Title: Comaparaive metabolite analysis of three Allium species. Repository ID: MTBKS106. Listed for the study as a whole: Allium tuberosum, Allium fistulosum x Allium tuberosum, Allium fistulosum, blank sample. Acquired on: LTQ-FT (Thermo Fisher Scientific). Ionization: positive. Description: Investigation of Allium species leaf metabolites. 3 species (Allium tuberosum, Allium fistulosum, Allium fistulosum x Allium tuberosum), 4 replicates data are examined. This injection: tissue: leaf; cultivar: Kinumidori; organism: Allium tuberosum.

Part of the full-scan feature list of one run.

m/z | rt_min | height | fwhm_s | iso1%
308.001 | 41.86 | 3.1e4 | 73 | -
962.297 | 41.86 | 3.0e4 | 11 | -
359.741 | 41.86 | 1.9e4 | 13 | -
617.421 | 41.86 | 1.9e4 | 41 | -
215.849 | 41.86 | 1.8e4 | 20 | -
390.112 | 41.89 | 1.1e5 | 29 | -
317.090 | 41.89 | 1.0e5 | 137 | -
540.940 | 41.89 | 2.7e4 | 9 | -
593.159 | 41.89 | 2.2e4 | 45 | -
1056.626 | 41.89 | 1.5e4 | 24 | -
391.109 | 41.92 | 5.6e4 | 10 | -
1132.742 | 41.92 | 3.6e4 | 80 | -
470.358 | 41.92 | 2.2e4 | 19 | -
1408.792 | 41.95 | 7.6e4 | 91 | -
480.158 | 41.95 | 4.9e4 | 146 | -
376.032 | 41.95 | 3.7e4 | 55 | -
142.097 | 41.95 | 1.4e4 | 26 | -
266.233 | 41.99 | 2.2e4 | 21 | -
466.127 | 41.99 | 1.6e4 | 41 | -
541.275 | 41.99 | 1.4e4 | 16 | -
391.109 | 42.02 | 6.5e4 | 8 | -
293.211 | 42.02 | 6.4e4 | 10 | -
1056.564 | 42.02 | 3.7e4 | 28 | -
378.028 | 42.02 | 3.0e4 | 29 | -
269.813 | 42.02 | 1.9e4 | 28 | -
641.271 | 42.02 | 1.4e4 | 27 | -
249.206 | 42.05 | 3.2e4 | 22 | -
264.090 | 42.05 | 2.5e4 | 27 | -
388.157 | 42.05 | 2.1e4 | 10 | -
318.094 | 42.05 | 1.9e4 | 16 | -
609.312 | 42.12 | 2.0e4 | 64 | -
818.415 | 42.12 | 2.0e4 | 12 | -
316.089 | 42.12 | 1.5e4 | 50 | -
1409.460 | 42.15 | 3.6e4 | 55 | -
1139.615 | 42.15 | 1.5e4 | 51 | -
810.435 | 42.19 | 5.1e4 | 153 | -
224.012 | 42.19 | 5.0e4 | 35 | -
1057.064 | 42.19 | 2.8e4 | 29 | -
1069.824 | 42.19 | 2.2e4 | 94 | -
540.940 | 42.19 | 2.0e4 | 21 | -
